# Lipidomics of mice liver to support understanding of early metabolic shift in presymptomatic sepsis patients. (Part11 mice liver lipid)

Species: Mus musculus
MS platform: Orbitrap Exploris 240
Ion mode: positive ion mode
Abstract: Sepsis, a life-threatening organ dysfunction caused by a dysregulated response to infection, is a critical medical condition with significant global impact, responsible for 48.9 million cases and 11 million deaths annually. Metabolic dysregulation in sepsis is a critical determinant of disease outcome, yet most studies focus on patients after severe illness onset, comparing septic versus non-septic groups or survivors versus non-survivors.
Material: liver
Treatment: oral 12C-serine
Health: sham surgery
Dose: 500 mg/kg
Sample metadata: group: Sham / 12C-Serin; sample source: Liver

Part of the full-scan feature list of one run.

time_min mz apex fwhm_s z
8.12 791.572 7.1e5 7 -
8.12 629.551 5.2e5 7 -
8.12 300.145 5.1e5 117 -
8.12 806.493 3.6e5 5 -
8.13 775.595 2.7e6 8 1
8.13 818.607 2.2e6 9 1
8.13 820.191 1.3e6 6 1
8.13 907.611 1.3e6 8 -
8.13 747.154 3.7e5 6 -
8.13 227.452 3.0e5 6 -
8.13 823.595 3.0e5 9 -
8.14 832.581 2.3e6 11 -
8.14 857.185 2.0e6 10 1
8.14 873.161 1.4e6 8 -
8.14 745.152 6.4e5 6 -
8.14 765.523 3.1e5 5 -
8.15 830.566 2.3e6 14 1
8.15 874.161 1.4e6 8 1
8.15 878.244 6.2e5 8 -
8.15 846.540 5.5e5 12 -
8.15 795.035 4.6e5 8 -
8.15 848.552 4.2e5 8 1
8.16 1482.052 1.7e6 5 1
8.16 879.244 6.4e5 7 -
8.16 746.154 6.1e5 7 -
8.16 942.545 3.7e5 9 -
8.16 735.498 3.5e5 7 -
8.16 468.389 2.7e5 7 -
8.16 496.421 2.3e5 9 -
8.17 274.274 2.3e5 81 -
8.19 847.543 4.3e5 8 -
8.19 770.031 4.3e5 5 -
8.19 877.155 4.0e5 7 -
8.19 238.099 3.0e5 7 -
8.20 1432.037 8.7e5 7 1
8.20 730.541 6.5e5 12 -
8.20 891.544 5.3e5 9 -
8.20 857.673 4.8e5 9 1
8.20 822.457 4.7e5 9 -
8.20 804.061 4.6e5 7 -
8.20 791.541 4.5e5 6 -
8.20 825.547 4.3e5 7 -
8.20 575.505 3.2e5 7 -
8.20 809.638 2.7e5 5 -
8.20 852.563 2.6e5 8 -
8.21 411.770 6.4e5 10 2
8.21 754.474 6.1e5 8 1
8.21 795.572 5.1e5 9 -
8.21 800.473 4.7e5 8 1
8.21 760.485 3.8e5 7 -
8.21 751.470 2.7e5 8 -
8.21 242.121 2.6e5 93 -
8.21 704.517 2.6e5 8 -
8.21 476.749 2.2e5 5 -
8.22 874.557 1.0e6 7 1
8.22 807.066 8.6e5 7 -
8.22 826.597 6.2e5 9 1
8.22 864.527 6.0e5 9 1
8.22 936.525 5.6e5 10 -
8.22 892.543 5.4e5 11 -
8.22 413.801 4.6e5 8 2
8.22 1221.354 4.3e5 3 2
8.22 749.575 3.7e5 7 -
8.22 872.554 3.0e5 5 -
8.22 838.051 2.9e5 4 -
8.23 792.552 1.8e6 8 1
8.23 868.539 1.1e6 10 1
8.23 739.508 1.1e6 9 -
8.23 784.707 8.7e5 10 1
8.23 803.555 6.1e5 6 -
8.23 1164.138 5.2e5 7 1
8.23 1104.172 4.0e5 7 -
8.23 842.639 3.6e5 10 -
8.23 731.542 2.8e5 5 -
8.23 440.358 2.2e5 61 -
8.24 741.193 1.1e6 10 1
8.24 968.541 6.8e5 9 -
8.24 796.079 4.9e5 7 -
8.24 770.571 3.6e5 8 -
8.24 1018.527 3.0e5 4 -
8.24 258.098 2.2e5 48 -
8.25 940.545 8.7e5 9 1
8.25 937.527 2.6e5 4 -
8.25 1004.513 2.2e5 5 -
8.26 804.264 1.3e6 9 1
8.26 1105.168 3.8e5 9 1
8.26 866.524 2.7e5 8 -
8.27 943.554 2.7e5 4 -
8.28 818.277 4.5e5 11 1
8.29 797.162 2.7e5 7 1
8.31 910.218 9.5e5 8 1
8.31 524.504 7.5e5 9 -
8.31 228.105 2.2e5 62 -
8.32 506.493 5.3e5 9 1
8.32 562.459 2.0e5 7 1
8.33 700.234 1.9e6 7 1
8.34 597.593 2.4e5 8 1
8.35 546.486 6.3e5 8 1
8.35 525.507 2.9e5 8 -
8.35 1021.622 2.0e5 10 1
8.38 860.615 3.8e5 14 1
8.40 792.592 5.1e5 13 1
8.40 814.560 2.6e5 10 1
8.40 756.554 2.1e5 9 1
8.42 778.538 2.0e6 9 1
8.42 677.455 6.5e5 9 1
8.42 656.525 6.2e5 7 1
8.42 606.510 5.3e5 9 1
8.42 236.168 2.6e5 16 -
8.42 742.470 2.2e5 7 -
8.43 661.480 7.1e5 8 1
8.43 611.465 6.7e5 8 1
8.43 684.557 3.9e5 7 1
8.43 634.541 3.3e5 7 1
8.44 818.566 1.5e6 8 1
8.44 794.565 9.7e5 8 1
8.44 627.438 6.5e5 8 1
8.44 780.489 4.4e5 9 1
8.44 834.542 3.6e5 7 1
8.44 1484.069 3.3e5 6 1
8.44 894.554 1.9e5 14 1
8.45 832.582 2.5e6 8 1
8.45 792.553 1.6e6 9 1
8.45 638.270 9.7e5 7 1
8.45 826.490 5.2e5 9 -
8.45 848.473 4.1e5 11 1
8.45 815.628 3.5e5 9 1
8.45 836.197 2.6e5 11 1
8.46 764.520 2.5e6 11 1
8.46 371.240 6.8e5 21 -
8.46 786.503 5.4e5 12 1
8.46 848.556 4.9e5 8 1
8.46 852.611 2.5e5 9 1
8.46 718.574 2.2e5 11 -
8.47 774.544 7.7e5 11 -
8.47 856.583 2.5e5 7 -
8.47 426.809 2.4e5 10 2
8.48 827.492 2.7e5 8 -
8.49 810.520 2.1e5 11 -
8.50 775.547 4.1e5 11 -
8.53 283.206 2.0e5 13 -
8.54 822.600 1.2e6 13 1
8.55 596.169 8.4e5 9 1
8.57 214.918 2.6e5 47 -
8.62 282.905 3.3e5 43 -
8.63 742.575 2.3e5 10 1
8.64 982.185 8.2e5 9 1
8.65 954.154 1.4e6 10 1
8.65 996.200 3.3e5 9 1
8.66 1010.216 5.5e5 9 1
8.66 750.545 2.1e5 12 -
8.67 788.520 2.6e5 16 1
8.70 700.235 1.4e6 15 1
8.70 910.218 3.5e5 11 1
8.70 875.182 2.7e5 8 1
8.70 1074.287 1.9e5 10 1
8.71 754.539 4.2e5 10 1
8.71 971.604 2.3e5 8 1
8.73 912.217 2.5e5 12 -
8.76 795.571 2.1e5 15 -
8.85 288.922 2.9e5 30 -
8.85 350.892 2.4e5 34 -
8.88 706.541 3.6e5 11 1
8.91 1160.232 5.9e5 11 1
8.92 1104.170 1.7e6 12 1
8.92 632.525 1.4e6 9 1
8.92 660.556 7.0e5 8 1
8.93 637.481 1.4e6 8 1
8.93 653.454 1.3e6 7 1
8.93 1132.201 5.7e5 9 1
8.93 746.509 5.4e5 9 1
8.93 677.455 3.7e5 11 1
8.93 727.471 3.1e5 7 -
8.93 711.495 2.7e5 9 -
8.93 684.557 2.5e5 7 1
8.93 674.572 2.4e5 8 1
8.93 1146.214 2.1e5 7 1
8.94 661.481 3.9e5 7 1
8.95 656.526 4.6e5 11 1
8.95 820.623 3.8e5 11 1
8.96 813.609 4.1e5 10 -
8.99 1055.530 1.9e5 5 -
9.00 731.606 2.4e6 9 1
9.00 832.582 8.0e5 9 1
9.00 990.562 7.8e5 9 1
9.00 1018.557 6.1e5 9 1
9.00 437.279 4.3e5 11 2
9.00 976.525 3.2e5 8 -
9.00 942.562 2.5e5 8 -
9.00 776.568 2.4e5 9 -
9.00 904.579 2.2e5 3 -
9.01 918.555 1.3e6 10 -
9.01 924.572 1.2e6 8 -
9.01 857.083 8.2e5 7 -
9.01 986.540 5.8e5 11 -
9.01 894.212 4.8e5 9 -
9.01 997.619 3.8e5 7 -
9.01 922.571 2.8e5 8 -
9.01 208.647 2.8e5 8 -
9.01 745.549 2.7e5 6 -
9.01 1006.538 2.4e5 9 -
9.01 208.904 2.1e5 10 -
9.02 927.250 1.3e6 9 1
9.02 892.652 5.8e5 8 1
9.02 957.280 3.3e5 9 1
9.02 907.688 3.1e5 9 1
9.02 1263.384 2.6e5 3 -
9.02 886.340 2.2e5 9 -
9.03 744.590 1.9e6 9 1
9.03 891.211 1.2e6 9 -
9.03 954.280 9.4e5 8 -
9.03 853.573 6.6e5 7 2
9.03 914.539 5.4e5 9 1
9.03 845.590 5.0e5 7 2
9.03 954.550 3.5e5 7 -
9.03 903.575 3.0e5 7 -
9.03 1048.510 2.8e5 12 -
9.03 777.232 2.6e5 7 -
9.03 908.523 2.6e5 10 -
9.03 1054.528 2.6e5 11 -
9.03 970.293 2.4e5 9 1
9.03 909.229 2.4e5 8 -
9.03 432.281 2.0e5 16 -
9.03 878.640 1.9e5 9 -
9.04 1046.203 1.1e6 13 -
9.04 436.778 8.5e5 9 -
9.04 919.558 7.7e5 9 1
9.04 714.250 6.9e5 9 1
9.04 203.086 6.5e5 11 -
9.04 1296.375 5.6e5 6 2
9.04 941.559 5.2e5 8 -
9.04 982.311 4.8e5 9 1
9.04 887.569 4.0e5 7 2
9.04 208.654 3.7e5 10 -
9.04 987.543 3.7e5 11 -
9.04 501.756 2.8e5 8 -
9.04 835.441 2.8e5 9 -
9.04 895.209 2.6e5 9 -
9.04 1270.369 2.6e5 5 2
9.04 1068.541 2.4e5 9 -
9.04 940.542 2.3e5 8 -
9.05 798.601 2.7e6 16 1
9.05 892.213 1.1e6 9 1
9.05 925.576 6.6e5 8 1
9.05 846.593 4.3e5 7 -
9.05 910.222 3.9e5 11 1
9.05 801.160 3.2e5 6 1
9.05 822.597 2.8e5 9 -
9.05 957.529 2.2e5 5 -
9.06 792.553 1.0e6 10 1
9.06 955.283 8.7e5 9 1
9.06 730.537 3.0e5 12 1
9.06 1073.233 2.8e5 14 1
9.06 955.553 2.7e5 10 -
9.06 889.578 2.6e5 9 -
9.06 968.294 2.6e5 11 1
9.06 855.080 2.1e5 6 -
9.06 405.786 2.0e5 12 -
9.07 790.535 3.6e5 11 -
9.07 776.520 3.4e5 6 1
9.07 732.549 2.2e5 12 -
9.07 970.513 2.0e5 12 -
9.08 202.078 2.6e6 11 1
9.08 750.543 2.1e6 13 1
9.08 1044.203 1.2e6 12 1
9.08 807.570 6.2e5 13 -
9.08 738.581 3.1e5 9 -
9.08 482.405 2.9e5 70 -
9.08 795.571 2.6e5 4 2
9.08 902.574 2.6e5 10 -
9.08 1102.264 2.4e5 13 -
9.09 1047.202 6.8e5 14 1
9.09 807.069 2.8e5 6 -
9.09 863.625 2.8e5 11 -
9.09 883.603 2.3e5 7 -
9.11 824.540 3.2e5 11 -
9.12 772.525 1.1e6 9 1
9.13 882.599 4.1e5 9 -
9.13 1100.269 2.5e5 10 1
9.14 752.552 3.0e5 16 -
9.14 890.531 2.9e5 8 -
9.14 893.541 2.0e5 6 -
9.15 818.523 4.7e5 10 1
9.15 825.544 1.9e5 8 -
9.16 886.511 2.7e5 8 1
9.16 840.572 2.3e5 10 -
9.17 771.609 2.5e5 12 -
9.18 637.480 4.2e5 10 1
9.18 532.473 2.2e5 9 1
9.19 594.243 4.9e5 9 1
9.19 653.454 3.2e5 9 1
9.19 660.557 2.0e5 7 -
9.21 490.425 5.9e5 8 1
9.21 518.457 5.6e5 7 1
9.21 473.399 2.6e5 11 -
9.22 770.605 5.0e5 15 -
9.22 546.488 4.5e5 7 1
9.22 632.525 4.2e5 11 1
9.23 894.185 3.4e5 9 1
9.24 288.922 2.6e5 17 -
9.29 1194.819 3.7e5 9 1
9.31 1215.747 3.1e5 8 1
9.35 832.581 5.7e5 11 -
9.36 776.560 2.4e5 7 -
9.37 796.582 2.9e5 3 -
9.37 914.529 2.3e5 5 -
9.38 818.639 5.8e5 15 -
9.38 792.554 5.5e5 11 1
9.38 724.587 4.4e5 5 -
9.38 852.247 2.6e5 6 -
9.39 687.497 2.1e6 11 1
9.39 703.469 1.9e6 12 1
9.39 710.573 9.5e5 12 1
9.39 834.219 8.7e5 8 1
9.39 760.238 6.7e5 15 1
9.39 846.541 4.1e5 12 -
9.39 700.526 4.0e5 9 -
9.39 902.515 3.9e5 14 -
9.39 616.464 2.1e5 27 -
9.40 848.047 6.7e5 5 -
9.40 974.499 3.9e5 10 -
9.40 868.546 3.9e5 13 -
9.40 1230.812 3.6e5 5 -
9.40 757.621 2.8e5 6 -
9.40 888.554 2.6e5 4 -
9.42 1152.867 6.2e5 7 -
9.42 815.561 5.2e5 10 -
9.42 833.586 3.7e5 8 -
9.42 725.593 2.1e5 5 -
9.43 1185.855 1.8e6 8 2
9.43 916.548 1.4e6 13 1
9.43 851.558 1.1e6 10 1
9.43 399.770 9.1e5 12 2
9.43 1160.350 8.6e5 9 -
9.43 840.527 8.2e5 13 -
9.43 1106.171 7.7e5 11 1
9.43 1104.172 7.7e5 10 -
9.43 994.526 5.0e5 7 -
9.43 1160.854 4.7e5 7 -
9.43 808.537 3.2e5 11 -
9.43 810.550 3.0e5 4 -
9.43 843.528 2.9e5 12 -
9.44 783.068 2.3e6 9 1
9.44 1159.348 7.5e5 8 2
9.44 866.526 4.3e5 12 -
9.44 389.397 3.4e5 99 -
9.44 845.036 2.6e5 6 -
9.44 222.112 2.5e5 34 -
9.45 779.559 2.0e6 9 2
9.45 944.540 1.2e6 13 -
9.45 847.544 8.5e5 6 -
9.45 1447.073 6.9e5 7 1
9.45 1220.333 4.1e5 7 -
9.45 1209.349 4.0e5 4 2
9.45 816.063 3.2e5 12 2
9.45 1224.825 3.1e5 4 -
9.45 783.535 2.8e5 7 -
9.46 844.536 2.4e6 13 1
9.46 1185.351 1.6e6 7 1
9.46 1151.362 1.1e6 6 2
9.46 1105.168 9.5e5 10 -
9.46 833.673 6.7e5 9 -
9.46 880.533 6.6e5 14 1
9.46 1162.356 6.4e5 9 2
9.46 1201.829 5.5e5 5 2
9.46 801.548 5.4e5 10 -
9.46 841.529 4.9e5 12 -
9.46 1227.333 3.4e5 7 2
9.46 784.639 3.2e5 5 -
9.47 850.556 2.2e6 12 -
9.47 771.576 2.0e6 9 2
9.47 813.550 1.0e6 9 2
9.47 912.528 1.0e6 14 1
9.47 867.542 7.8e5 13 -
9.47 834.509 6.3e5 9 -
9.47 1193.342 6.1e5 7 2
9.47 842.528 5.5e5 10 -
9.47 829.559 5.3e5 9 -
9.47 464.748 4.6e5 7 2
9.47 1200.345 4.6e5 4 1
9.47 864.265 4.3e5 10 -
9.47 861.522 3.3e5 12 -
9.47 355.070 1.9e5 7 -
9.48 730.540 1.1e6 9 1
9.48 820.586 7.4e5 11 -
9.48 849.312 6.8e5 10 1
9.48 892.215 6.0e5 12 -
9.48 801.160 5.7e5 13 -
9.48 865.266 4.8e5 5 1
9.48 860.328 4.3e5 11 -
9.48 804.158 4.0e5 5 -
9.48 862.327 3.9e5 8 -
9.48 783.522 3.1e5 9 -
9.48 876.558 2.6e5 5 -
9.49 846.310 1.9e6 10 1
9.49 874.344 7.7e5 8 1
9.49 945.545 5.9e5 12 -
9.49 741.193 5.0e5 9 1
9.49 980.515 4.8e5 12 -
9.49 932.519 4.6e5 10 -
